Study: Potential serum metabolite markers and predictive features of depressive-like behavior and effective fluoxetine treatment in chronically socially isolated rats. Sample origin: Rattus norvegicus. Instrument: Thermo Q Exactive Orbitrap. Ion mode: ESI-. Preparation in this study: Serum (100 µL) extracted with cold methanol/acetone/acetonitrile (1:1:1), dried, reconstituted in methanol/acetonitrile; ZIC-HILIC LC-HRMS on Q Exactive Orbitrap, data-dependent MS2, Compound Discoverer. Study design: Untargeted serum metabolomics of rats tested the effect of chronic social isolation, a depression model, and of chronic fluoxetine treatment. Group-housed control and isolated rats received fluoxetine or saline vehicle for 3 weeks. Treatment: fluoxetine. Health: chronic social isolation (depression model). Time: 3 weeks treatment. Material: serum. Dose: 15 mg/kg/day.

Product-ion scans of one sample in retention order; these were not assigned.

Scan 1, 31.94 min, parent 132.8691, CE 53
                 MZ  relative abundance
             57.427                  10
             60.080                  11
             73.816                  10
            132.869                 100

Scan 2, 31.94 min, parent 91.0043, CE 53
                 MZ  relative abundance
             59.080                  72
             59.732                  80
             63.331                  83
             71.562                  98
             83.553                 100

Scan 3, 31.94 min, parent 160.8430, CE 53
                 MZ  relative abundance
             51.988                  36
             71.925                  38
             92.105                  42
            160.843                 100

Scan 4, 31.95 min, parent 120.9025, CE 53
                 MZ  relative abundance
             51.278                  76
             62.206                  77
             80.787                  96
             83.821                 100
             90.892                  97
            115.879                  99

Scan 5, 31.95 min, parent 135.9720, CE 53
                 MZ  relative abundance
             59.987                  64
             61.592                  57
             87.690                  58
            135.972                 100

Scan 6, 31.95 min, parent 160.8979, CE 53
                 MZ  relative abundance
             50.758                  70
             51.665                  88
             56.718                  70
             58.839                  81
             62.385                  69
             63.215                  80
             63.834                  72
             88.687                  81
            113.932                 100
            153.073                  87

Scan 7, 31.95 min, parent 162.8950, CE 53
                 MZ  relative abundance
             61.988                 100
             82.020                  81
            107.989                  85

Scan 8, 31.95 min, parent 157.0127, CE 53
                 MZ  relative abundance
             50.087                  66
             50.706                  70
             57.629                  71
             60.876                  75
             65.530                  87
            137.192                 100
            149.664                  86

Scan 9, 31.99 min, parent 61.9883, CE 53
                 MZ  relative abundance
             61.988                 100

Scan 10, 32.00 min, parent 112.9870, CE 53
                 MZ  relative abundance
             52.574                   9
             60.720                  10
             64.756                  10
             68.996                 100
             81.097                  11
             99.413                  11

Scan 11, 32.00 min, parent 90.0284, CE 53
                 MZ  relative abundance
             50.313                  23
             61.415                  21
             64.135                  19
             71.709                  20
             90.029                 100

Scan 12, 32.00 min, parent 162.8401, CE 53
                 MZ  relative abundance
             50.061                  41
             61.988                 100
             70.053                  50
            162.841                  59

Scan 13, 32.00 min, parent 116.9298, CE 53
                 MZ  relative abundance
             66.041                  21
             73.030                  30
             83.923                  24
             99.927                  70
            116.930                 100

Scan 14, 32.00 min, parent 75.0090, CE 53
                 MZ  relative abundance
             51.567                  52
             52.138                  59
             62.938                  63
             72.480                  60
             75.009                 100

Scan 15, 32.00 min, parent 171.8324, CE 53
                 MZ  relative abundance
             62.688                  82
             67.610                  70
            100.353                  88
            112.553                  86
            129.464                  84
            136.863                 100

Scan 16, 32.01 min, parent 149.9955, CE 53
                 MZ  relative abundance
             63.511                  80
             91.640                  89
             96.299                  92
            142.070                 100

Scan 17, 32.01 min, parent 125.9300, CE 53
                 MZ  relative abundance
             55.233                  70
             55.647                  65
             56.842                  75
             66.828                  84
             82.667                  82
             94.406                  86
            115.229                 100

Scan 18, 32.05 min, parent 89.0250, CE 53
                 MZ  relative abundance
             71.014                   3
             87.009                   2
             89.025                 100

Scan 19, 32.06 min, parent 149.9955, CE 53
                 MZ  relative abundance
             61.171                  82
             89.273                  94
             94.315                 100
             94.508                  95
             99.673                 100
            126.573                  94

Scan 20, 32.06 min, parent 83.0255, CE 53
                 MZ  relative abundance
             70.265                  37
             77.059                  33
             81.362                  39
             83.025                 100

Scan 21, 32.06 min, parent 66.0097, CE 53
                 MZ  relative abundance
             52.011                   4
             52.975                   3
             66.010                 100

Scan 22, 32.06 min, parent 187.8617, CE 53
                 MZ  relative abundance
             54.632                  80
             66.704                  88
             71.151                  77
             80.200                  93
            114.832                 100

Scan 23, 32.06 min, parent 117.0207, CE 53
                 MZ  relative abundance
             91.592                  24
             91.976                  37
             99.927                 100

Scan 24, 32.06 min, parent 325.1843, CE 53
                 MZ  relative abundance
             79.958                  57
             91.976                  43
            116.055                  36
            119.052                  67
            169.926                  37
            183.012                 100
            196.162                  35
            197.183                  37
            325.183                  90

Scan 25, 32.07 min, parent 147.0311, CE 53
                 MZ  relative abundance
             61.988                 100
             83.442                   4

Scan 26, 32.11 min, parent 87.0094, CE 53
                 MZ  relative abundance
             55.341                  88
             67.067                  97
             69.106                 100

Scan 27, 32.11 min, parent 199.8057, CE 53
                 MZ  relative abundance
             82.088                  99
             98.993                  96
            156.956                  98
            192.043                 100

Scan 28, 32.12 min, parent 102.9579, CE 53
                 MZ  relative abundance
             84.204                  96
             84.734                 100

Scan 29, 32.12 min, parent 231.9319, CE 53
                 MZ  relative abundance
             50.476                 100
             57.525                  83
             61.988                  88
             91.554                  99
             91.977                  95
            193.449                  98

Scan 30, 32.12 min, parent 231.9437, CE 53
                 MZ  relative abundance
             55.757                  90
             61.988                  89
             77.271                  89
             97.564                  89
            102.056                 100

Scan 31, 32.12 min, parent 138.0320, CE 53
                 MZ  relative abundance
             52.901                  83
             63.974                  82
             67.508                  78
             72.500                  83
             82.846                  89
             90.266                  99
             94.926                  78
            115.741                 100

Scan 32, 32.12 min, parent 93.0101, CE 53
                 MZ  relative abundance
             63.973                  60
             64.007                  58
             65.014                 100
             65.999                  63
             93.010                  91

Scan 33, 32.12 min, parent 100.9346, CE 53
                 MZ  relative abundance
             63.936                  76
             91.973                  99
            100.935                 100

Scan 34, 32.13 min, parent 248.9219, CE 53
                 MZ  relative abundance
             66.837                  83
            111.743                  81
            119.909                  89
            135.671                  91
            188.952                 100
            246.281                  92

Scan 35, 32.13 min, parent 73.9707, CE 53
                 MZ  relative abundance
             71.855                 100

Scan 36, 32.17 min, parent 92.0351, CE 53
                 MZ  relative abundance
             50.921                  26
             55.022                  32
             55.938                  40
             55.985                  27
             62.905                  37
             76.873                  38
             83.891                  30
             84.030                  40
             92.035                 100

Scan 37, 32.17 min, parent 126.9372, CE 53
                 MZ  relative abundance
             56.861                  27
             65.251                  35
             73.828                  35
             74.288                  31
             75.415                  29
             82.947                 100
            105.335                  32
            122.480                  34

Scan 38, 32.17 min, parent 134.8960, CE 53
                 MZ  relative abundance
             62.990                  22
             81.891                  30
             99.927                  31
            134.896                 100

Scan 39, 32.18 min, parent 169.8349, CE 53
                 MZ  relative abundance
             50.990                  16
             59.612                  18
             88.343                  18
             91.974                  27
            134.867                 100

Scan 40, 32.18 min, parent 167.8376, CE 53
                 MZ  relative abundance
             52.069                  21
             62.077                  24
            132.869                 100

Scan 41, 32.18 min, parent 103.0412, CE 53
                 MZ  relative abundance
             60.611                  63
             64.851                  71
             96.563                 100

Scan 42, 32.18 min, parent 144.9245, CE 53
                 MZ  relative abundance
             54.640                  87
             68.425                 100
             71.501                  90
             90.269                  88
             94.322                  96
             95.059                  88

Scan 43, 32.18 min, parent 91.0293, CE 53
                 MZ  relative abundance
             51.879                  64
             53.534                  89
             57.660                  79
             63.223                  70
             74.119                  77
             76.278                  77
             80.924                  79
             85.895                 100
             89.262                  78

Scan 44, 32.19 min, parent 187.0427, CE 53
                 MZ  relative abundance
             50.755                  49
             57.151                  52
             57.978                  51
             67.449                  51
             69.531                  57
             97.460                  60
            115.022                 100
            122.380                  70
            187.044                  89

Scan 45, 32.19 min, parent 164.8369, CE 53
                 MZ  relative abundance
             55.176                  90
             61.660                  80
             61.780                  78
             61.819                  87
             79.260                  85
             86.123                  93
            122.552                  87
            164.837                 100

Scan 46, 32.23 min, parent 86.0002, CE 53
                 MZ  relative abundance
             53.901                  24
             55.529                  20
             61.643                  19
             70.233                  27
             79.904                  26
             81.465                  21
             86.000                 100

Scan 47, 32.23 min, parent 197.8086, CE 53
                 MZ  relative abundance
             53.052                  51
             82.917                  62
            109.961                  60
            124.006                  64
            129.850                  64
            145.057                  60
            162.841                 100

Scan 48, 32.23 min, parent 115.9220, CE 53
                 MZ  relative abundance
             54.000                  72
             56.947                  84
             62.112                 100
             81.293                  86
             81.624                  89
             84.217                  93
             84.634                  78

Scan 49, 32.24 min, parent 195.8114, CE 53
                 MZ  relative abundance
             71.896                  21
             72.922                  20
            160.843                 100
            195.812                  33

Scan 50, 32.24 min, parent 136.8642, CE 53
                 MZ  relative abundance
             62.177                  61
             70.404                  67
             75.356                  79
             81.817                  77
            108.267                  87
            136.864                 100

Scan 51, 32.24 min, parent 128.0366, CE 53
                 MZ  relative abundance
             56.492                  93
             57.748                 100
             60.529                  80
             62.222                  84
             62.786                  98
             63.482                  84
             68.105                  96
            100.204                  99

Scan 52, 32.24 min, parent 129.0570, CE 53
                 MZ  relative abundance
             53.459                  70
             59.228                  81
             63.988                  80
             90.074                  84
             92.331                  87
             97.341                  88
            100.612                 100
            123.441                  83
            126.251                  85

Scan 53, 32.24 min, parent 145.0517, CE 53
                 MZ  relative abundance
             50.432                  79
             50.709                  73
             57.857                  73
             58.678                  91
             72.533                  81
             92.022                 100
            105.161                  89
            115.405                  81

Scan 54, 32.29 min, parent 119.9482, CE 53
                 MZ  relative abundance
             55.990                   4
             61.988                 100
             97.001                   6
             99.106                   6

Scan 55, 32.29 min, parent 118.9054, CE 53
                 MZ  relative abundance
             71.184                  86
             85.090                 100
            106.294                  82
            115.292                  90

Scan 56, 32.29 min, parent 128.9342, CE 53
                 MZ  relative abundance
             66.039                  44
             72.884                  46
             84.944                 100
            120.073                  50

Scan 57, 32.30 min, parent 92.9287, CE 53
                 MZ  relative abundance
             56.534                  66
             92.929                 100

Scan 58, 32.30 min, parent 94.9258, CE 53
                 MZ  relative abundance
             50.353                  86
             51.269                  76
             51.790                  88
             56.772                  82
             59.871                 100
             63.470                  92
             64.858                  91
             73.739                  99

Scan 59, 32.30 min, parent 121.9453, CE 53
                 MZ  relative abundance
             50.963                  12
             52.305                  13
             55.723                  16
             57.986                  11
             61.988                 100
             63.691                  15
             64.324                  17
             69.688                  12
            119.361                  16

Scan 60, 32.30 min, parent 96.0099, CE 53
                 MZ  relative abundance
             50.003                  67
             55.318                  51
             55.541                  41
             58.803                  53
             68.014                 100
             91.974                  57
